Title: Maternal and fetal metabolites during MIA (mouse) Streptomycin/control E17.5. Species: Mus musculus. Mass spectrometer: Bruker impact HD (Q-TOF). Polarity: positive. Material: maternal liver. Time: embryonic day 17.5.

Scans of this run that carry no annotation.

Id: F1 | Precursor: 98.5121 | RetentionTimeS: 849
 Peak m/z        RA
   78.002        65
   86.007        59
   86.875        79
   86.913        75
   87.004       796
   90.947        32
   95.009        52
   95.989        59
   96.010       999
//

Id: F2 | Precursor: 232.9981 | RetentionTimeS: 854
 Peak m/z        RA
  113.963       184
  115.954       323
  116.961       154
  133.969       109
  140.982       105
  142.038       154
  145.965       323
  148.906       109
  148.989       195
  162.965       165
  162.983       131
  163.976       195
  164.987       390
  168.945       116
  168.972       105
  178.970       124
  180.047       113
  180.982       128
  184.950       154
  190.963       188
  191.975       548
  192.978       999
  193.979       161
  194.124       109
  197.971       116
  208.973       270
  209.982       282
  216.976       124
//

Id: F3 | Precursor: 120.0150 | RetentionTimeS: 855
 Peak m/z        RA
   83.930        91
   87.001       119
   88.968        80
  105.123       101
  116.966        87
  120.013       999
//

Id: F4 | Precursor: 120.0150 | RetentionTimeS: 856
 Peak m/z        RA
   93.022       214
   97.009       133
   97.999       133
  100.931        85
  111.007       231
  116.966       156
  120.015       999
//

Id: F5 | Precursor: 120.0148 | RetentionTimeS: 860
 Peak m/z        RA
   90.948        80
   96.999       210
   98.002       201
   99.041        76
  111.007       151
  112.021        88
  120.014       999
//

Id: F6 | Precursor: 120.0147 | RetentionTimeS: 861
 Peak m/z        RA
   84.014        67
  101.004       100
  102.026        54
  102.095        73
  107.011       115
  113.963        88
  116.965        54
  120.014       999
//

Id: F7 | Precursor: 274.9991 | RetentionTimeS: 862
 Peak m/z        RA
  109.029       112
  120.913       116
  133.919       179
  152.022       165
  156.998       126
  164.987       451
  169.992       131
  172.006       126
  174.979        97
  177.991       199
  178.982       112
  182.951       999
  184.922       131
  184.952       562
  185.016       131
  200.961       194
  203.962       121
  207.021       102
  209.128       141
  224.941       136
  225.005       194
  231.929       131
  232.002        97
  237.948       145
  239.025       262
  250.973       107
  270.889       131
  273.064       155
//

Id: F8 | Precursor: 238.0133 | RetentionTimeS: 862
 Peak m/z        RA
   93.056        72
  114.936        83
  130.985        80
  146.977       268
  149.015        99
  164.986       999
  165.991       149
  174.979       155
  175.030        91
  177.991       466
  178.997        75
  188.005        88
  191.003       240
  195.019       135
  195.054       116
  196.973        72
  201.165        94
  206.997       116
  208.004       320
  209.011        83
  213.922       119
  213.947        80
  218.997        86
  220.998        99
  228.010        99
  231.929        75
  234.993       113
  238.010       312
//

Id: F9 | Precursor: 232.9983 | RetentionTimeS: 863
 Peak m/z        RA
  116.962       165
  129.932       105
  129.969       125
  130.940        97
  137.966       105
  145.973       125
  146.960       121
  147.965       125
  148.982        97
  150.969       137
  151.927       101
  151.977       310
  159.970       109
  162.968       101
  164.985       193
  165.985       109
  179.806        97
  181.953        97
  190.967       149
  191.974       999
  192.980       640
  193.987       181
  194.838       137
  205.943       117
  208.939       121
  208.979       370
  210.985       141
  214.110       125
//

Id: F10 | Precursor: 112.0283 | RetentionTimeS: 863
 Peak m/z        RA
   84.015       104
   86.017        56
   88.022        79
   93.022       258
   97.993        42
   98.006        90
   99.019       102
  102.024        46
  103.024        46
  106.016        65
  108.960        35
  109.038        40
  110.013        46
  112.028       999
//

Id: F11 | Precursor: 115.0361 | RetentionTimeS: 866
 Peak m/z        RA
   74.929       102
   90.950       218
   91.948        82
   97.970       141
   98.987       102
   99.046       199
  101.003       126
  108.957       218
  113.006       175
  115.037       999
//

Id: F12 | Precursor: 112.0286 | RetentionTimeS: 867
 Peak m/z        RA
   81.000        66
   83.049        66
   84.015       416
   88.967        80
   89.004       131
   93.021       558
   98.006        95
   98.948        66
   99.021       135
  106.013       106
  108.956        69
  109.040       113
  112.028       999
//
